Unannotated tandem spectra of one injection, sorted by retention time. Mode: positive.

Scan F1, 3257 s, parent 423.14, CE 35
S, 40-100%: 271.11, 303.08

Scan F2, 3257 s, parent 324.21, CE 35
S, 40-100%: 268.13
W, 0-10%: 212.02

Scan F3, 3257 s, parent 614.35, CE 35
S, 40-100%: 596.22
M, 10-40%: 335.07, 415.21, 422.34, 440.23, 464.03, 508.69, 515.94, 523.46, 540.19, 556.02, 562.16, 567.81, 572.96, 582.82, 589.29, 601.46
W, 0-10%: 307.42, 400.12, 405.28, 431.93, 470.27, 517.02, 518.37, 524.54, 543.26, 547.25, 597.15

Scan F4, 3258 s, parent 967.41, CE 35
S, 40-100%: 625.65, 842.18, 911.66
M, 10-40%: 483.50, 838.80, 902.96, 910.59, 924.01, 925.55, 967.74
W, 0-10%: 599.67

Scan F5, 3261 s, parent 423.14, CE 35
S, 40-100%: 271.09, 303.07

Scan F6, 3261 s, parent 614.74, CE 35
S, 40-100%: 596.24, 597.25
M, 10-40%: 253.19, 337.24, 338.25, 341.30, 353.09, 369.04, 401.92, 411.21, 422.28, 453.08, 479.28, 481.94, 523.31, 524.07, 529.31, 531.57, 537.39, 568.69, 570.14, 571.14, 576.48, 578.19, 584.17, 587.45, 593.85, 609.61

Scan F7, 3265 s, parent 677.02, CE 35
S, 40-100%: 641.58, 658.53
M, 10-40%: 355.40, 366.74, 402.01, 427.92, 441.99, 455.40, 477.24, 490.43, 500.34, 511.49, 525.14, 601.02, 602.20, 609.57, 617.54, 645.28, 659.41
W, 0-10%: 351.62, 357.17, 377.99, 495.39, 529.35, 580.24, 598.15, 643.59, 644.35

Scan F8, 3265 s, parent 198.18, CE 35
S, 40-100%: 68.86, 80.94, 82.97, 92.98, 94.98, 96.96, 106.98, 121.06
M, 10-40%: 70.96, 71.92, 78.87, 84.93, 85.90, 95.99, 99.99, 109.04, 110.93, 114.00, 124.31, 125.08, 128.00, 135.04, 137.97, 163.07, 179.99, 181.10
W, 0-10%: 66.91, 109.98

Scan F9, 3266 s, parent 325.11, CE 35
S, 40-100%: 268.13
M, 10-40%: 269.12
W, 0-10%: 212.09, 288.78, 307.12

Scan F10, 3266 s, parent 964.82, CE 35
S, 40-100%: 784.37, 837.43, 934.01, 950.53
M, 10-40%: 381.42, 792.08

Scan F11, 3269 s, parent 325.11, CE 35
S, 40-100%: 268.11
M, 10-40%: 269.16
W, 0-10%: 212.09, 288.99, 307.29

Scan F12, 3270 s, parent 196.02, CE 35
S, 40-100%: 138.00, 139.02, 154.79
M, 10-40%: 149.96, 151.93, 172.84, 174.98, 177.94, 184.19
W, 0-10%: 81.17, 97.77, 110.04, 110.99, 121.84, 135.86, 150.97, 159.98, 161.01, 163.01, 164.06, 166.04, 168.10, 179.20, 182.24

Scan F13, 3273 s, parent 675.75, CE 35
S, 40-100%: 584.24, 622.79, 657.20
M, 10-40%: 254.10, 493.12, 554.86, 573.46, 609.13, 620.70, 624.70, 639.36, 640.64, 643.95, 648.39, 655.88, 658.87, 660.92
W, 0-10%: 394.29, 405.26, 434.83, 459.47, 489.13, 506.32, 571.44, 597.25, 626.52, 629.07, 634.12

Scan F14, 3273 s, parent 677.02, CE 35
S, 40-100%: 562.53, 651.27, 659.13
M, 10-40%: 293.23, 305.04, 369.56, 400.97, 421.04, 423.24, 425.17, 454.13, 482.27, 506.25, 517.34, 547.09, 595.36, 615.14, 617.31, 627.14, 636.06, 639.01, 641.17, 645.30, 658.51
W, 0-10%: 261.18, 435.26, 480.24, 543.28

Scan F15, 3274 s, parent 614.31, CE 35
S, 40-100%: 339.31, 341.27, 356.62, 399.02, 450.49, 456.42, 459.73, 521.14, 525.18, 560.53, 566.27, 584.00, 590.84, 593.58, 596.81, 614.49
M, 10-40%: 244.19, 336.42, 372.01, 386.12, 412.23, 454.45, 459.03, 461.98, 468.12, 514.64, 530.76, 539.58

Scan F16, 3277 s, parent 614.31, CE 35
S, 40-100%: 225.06, 500.12, 567.87, 591.07, 596.35, 605.58
M, 10-40%: 221.10, 226.96, 250.27, 255.25, 429.50, 431.86, 467.37, 471.12, 473.73, 482.19, 494.08, 524.16, 532.09, 541.87, 549.31, 550.99, 570.68, 578.77, 592.54, 594.25, 594.97, 595.60

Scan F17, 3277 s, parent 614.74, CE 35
S, 40-100%: 519.15, 556.44, 585.61, 596.47, 597.22, 606.49
M, 10-40%: 281.18, 289.04, 291.27, 382.91, 406.67, 415.29, 434.43, 435.46, 440.31, 482.15, 485.29, 490.10, 501.18, 504.24, 506.18, 516.42, 523.81, 551.58, 566.29, 580.75, 584.05, 591.09

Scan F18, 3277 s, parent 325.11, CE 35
S, 40-100%: 268.17
M, 10-40%: 269.15
W, 0-10%: 212.08, 288.82, 307.13

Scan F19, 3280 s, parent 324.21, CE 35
S, 40-100%: 268.17
W, 0-10%: 212.17

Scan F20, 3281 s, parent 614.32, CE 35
S, 40-100%: 534.68, 554.11, 559.50, 578.13, 596.06
M, 10-40%: 225.23, 287.35, 330.13, 347.15, 349.68, 380.15, 418.46, 441.30, 480.00, 487.00, 488.24, 500.70, 517.77, 552.27, 553.22, 568.03, 569.79, 571.47, 573.26, 577.48, 579.27, 587.02, 604.20

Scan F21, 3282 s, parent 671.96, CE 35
S, 40-100%: 402.41, 537.44, 567.21, 573.73, 613.22, 635.45, 653.71
M, 10-40%: 193.25, 228.24, 235.02, 257.20, 339.22, 367.17, 419.04, 440.24, 455.29, 461.41, 491.30, 539.15, 569.43, 572.79, 583.48, 591.62, 610.78, 611.66, 617.87, 639.43, 652.66

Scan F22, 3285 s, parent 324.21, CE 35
S, 40-100%: 268.15

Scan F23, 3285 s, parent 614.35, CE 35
S, 40-100%: 237.07, 407.49, 450.14, 528.46, 546.65, 553.20, 593.54, 596.17, 597.19
M, 10-40%: 215.29, 264.85, 309.44, 333.49, 356.70, 386.48, 410.71, 463.08, 481.64, 494.36, 506.00, 515.94, 551.61, 568.05, 578.28, 579.17, 587.04, 591.22, 605.00

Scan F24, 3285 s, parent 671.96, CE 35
S, 40-100%: 567.25, 635.64, 653.06, 654.29
M, 10-40%: 325.32, 341.36, 417.03, 449.03, 454.89, 463.06, 467.12, 485.32, 489.21, 504.37, 544.78, 572.09, 575.04, 596.72, 599.77, 611.14, 617.61, 638.93
W, 0-10%: 323.33, 381.20, 427.64, 539.50, 558.34, 582.26

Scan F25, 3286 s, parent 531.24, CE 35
S, 40-100%: 399.32
M, 10-40%: 335.15, 400.34, 475.28
W, 0-10%: 317.20, 343.28, 476.26

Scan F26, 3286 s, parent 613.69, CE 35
S, 40-100%: 295.19, 396.01, 525.48, 577.05, 595.43, 596.05, 604.31
M, 10-40%: 251.00, 271.38, 302.59, 349.84, 351.02, 353.01, 385.53, 411.51, 417.14, 434.15, 441.31, 451.04, 453.22, 509.42, 517.03, 523.27, 568.12, 584.47, 586.82, 596.71, 611.12

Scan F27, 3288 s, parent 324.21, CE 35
S, 40-100%: 268.15
W, 0-10%: 212.03

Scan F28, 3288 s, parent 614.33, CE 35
S, 40-100%: 537.99, 565.73, 596.04
M, 10-40%: 224.84, 309.16, 349.04, 411.47, 420.98, 428.05, 443.47, 488.22, 508.72, 516.33, 524.30, 528.66, 532.49, 541.84, 554.39, 555.51, 563.16, 569.27, 578.04, 580.12, 597.53, 602.02, 605.19, 613.94
W, 0-10%: 400.06

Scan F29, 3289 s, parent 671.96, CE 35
S, 40-100%: 567.34, 584.44, 623.31, 627.43, 653.54, 654.35, 655.16
M, 10-40%: 395.45, 427.27, 445.75, 453.23, 455.08, 483.06, 497.94, 501.51, 539.33, 573.40, 578.92, 580.67, 595.48, 605.33, 607.53, 615.42, 635.86, 639.31, 640.30, 645.28, 649.14

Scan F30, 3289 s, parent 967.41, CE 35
S, 40-100%: 616.19, 878.86, 931.39, 960.42
M, 10-40%: 459.48, 460.29, 603.39, 649.28, 658.30, 708.48, 767.11, 823.07, 924.71
W, 0-10%: 899.31, 949.49

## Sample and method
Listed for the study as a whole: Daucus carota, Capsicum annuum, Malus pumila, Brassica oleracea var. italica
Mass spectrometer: LTQ-FT (Thermo Fisher Scientific)
This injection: organism: Malus pumila; isolate: KDRI2022_SE62_KP001; tissue: fruit
Dataset: LC-MS analysis of 15 vegetables and fruits
